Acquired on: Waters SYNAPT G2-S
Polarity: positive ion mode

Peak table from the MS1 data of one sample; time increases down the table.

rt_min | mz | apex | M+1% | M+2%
3.88 | 173.925 | 1.1e2 | - | -
3.88 | 114.954 | 9.1e1 | - | -
3.89 | 229.142 | 2.2e2 | - | -
3.89 | 168.006 | 1.1e2 | - | -
3.91 | 127.973 | 3.2e2 | - | -
3.91 | 138.966 | 3.1e2 | - | -
3.91 | 141.977 | 3.0e2 | - | -
3.91 | 131.075 | 1.2e2 | - | -
3.91 | 281.099 | 1.1e2 | - | -
3.91 | 383.264 | 1.0e2 | - | -
3.92 | 171.144 | 3.9e2 | - | -
3.92 | 142.955 | 3.0e2 | - | -
3.92 | 149.016 | 2.8e2 | - | -
3.92 | 201.884 | 1.3e2 | - | -
3.92 | 177.123 | 9.5e1 | - | -
3.94 | 384.268 | 2.1e2 | - | -
3.94 | 141.929 | 1.4e2 | - | -
3.94 | 192.142 | 1.4e2 | - | -
3.96 | 176.979 | 2.5e2 | - | -
3.97 | 112.045 | 1.2e2 | - | -
3.97 | 284.290 | 1.1e2 | - | -
4.00 | 156.036 | 3.6e2 | - | -
4.00 | 177.944 | 2.8e2 | - | -
4.00 | 112.949 | 1.9e2 | - | -
4.00 | 140.063 | 1.8e2 | - | -
4.00 | 112.963 | 1.3e2 | - | -
4.00 | 160.960 | 1.0e2 | - | -
4.00 | 262.859 | 8.9e1 | - | -
4.01 | 217.101 | 1.9e2 | - | -
4.01 | 138.982 | 1.9e2 | - | -
4.01 | 99.962 | 1.7e2 | - | -
4.01 | 111.085 | 1.4e2 | - | -
4.01 | 187.121 | 1.4e2 | - | -
4.01 | 114.961 | 1.4e2 | - | -
4.01 | 86.012 | 1.1e2 | - | -
4.01 | 116.924 | 7.5e1 | - | -
4.01 | 284.238 | 2.4e2 | - | -
4.01 | 105.026 | 1.9e2 | - | -
4.01 | 127.975 | 1.1e2 | - | -
4.01 | 309.183 | 9.4e1 | - | -
4.02 | 188.935 | 1.1e2 | - | -
4.02 | 168.007 | 7.0e1 | - | -
4.03 | 136.926 | 2.7e2 | - | -
4.03 | 200.144 | 2.5e2 | - | -
4.03 | 230.890 | 2.4e2 | - | -
4.03 | 181.929 | 1.9e2 | - | -
4.03 | 140.992 | 1.2e2 | - | -
4.04 | 182.956 | 4.3e2 | - | -
4.04 | 102.006 | 3.4e2 | - | -
4.04 | 301.075 | 2.8e2 | - | -
4.04 | 142.959 | 2.6e2 | - | -
4.04 | 168.949 | 1.3e2 | - | -
4.04 | 258.884 | 1.2e2 | - | -
4.05 | 209.927 | 2.4e2 | - | -
4.05 | 241.881 | 1.2e2 | - | -
4.05 | 135.074 | 1.1e2 | - | -
4.06 | 114.955 | 7.4e1 | - | -
4.07 | 230.886 | 3.5e2 | - | -
4.07 | 312.325 | 1.8e2 | - | -
4.07 | 207.983 | 1.6e2 | - | -
4.07 | 191.913 | 9.1e1 | - | -
4.08 | 161.006 | 2.9e2 | - | -
4.08 | 184.881 | 1.9e2 | - | -
4.08 | 214.137 | 1.8e2 | - | -
4.08 | 414.275 | 1.2e2 | - | -
4.08 | 116.022 | 1.1e2 | - | -
4.08 | 179.988 | 6.7e1 | - | -
4.09 | 134.936 | 3.3e2 | - | -
4.09 | 181.102 | 2.0e2 | - | -
4.09 | 114.959 | 1.9e2 | - | -
4.09 | 204.113 | 1.7e2 | - | -
4.09 | 223.907 | 8.8e1 | - | -
4.10 | 413.272 | 2.0e2 | - | -
4.11 | 138.958 | 1.3e2 | - | -
4.11 | 127.950 | 1.0e2 | - | -
4.12 | 149.017 | 2.5e2 | - | -
4.12 | 246.860 | 2.5e2 | - | -
4.12 | 114.963 | 2.5e2 | - | -
4.12 | 284.294 | 2.4e2 | - | -
4.12 | 101.959 | 1.6e2 | - | -
4.12 | 110.001 | 1.2e2 | - | -
4.12 | 175.067 | 1.1e2 | - | -
4.12 | 160.958 | 7.8e1 | - | -
4.12 | 112.961 | 7.5e1 | - | -
4.14 | 151.916 | 2.4e2 | - | -
4.14 | 130.960 | 1.3e2 | - | -
4.14 | 126.980 | 1.2e2 | - | -
4.14 | 172.971 | 1.2e2 | - | -
4.14 | 137.958 | 4.4e2 | - | -
4.14 | 111.961 | 3.3e2 | - | -
4.14 | 124.968 | 2.9e2 | - | -
4.14 | 268.909 | 2.4e2 | - | -
4.14 | 192.936 | 2.0e2 | - | -
4.14 | 140.996 | 1.7e2 | - | -
4.14 | 176.979 | 1.6e2 | - | -
4.14 | 383.265 | 1.5e2 | - | -
4.14 | 190.941 | 1.3e2 | - | -
4.15 | 145.029 | 1.8e2 | - | -
4.15 | 429.250 | 1.8e2 | - | -
4.15 | 92.993 | 1.1e2 | - | -
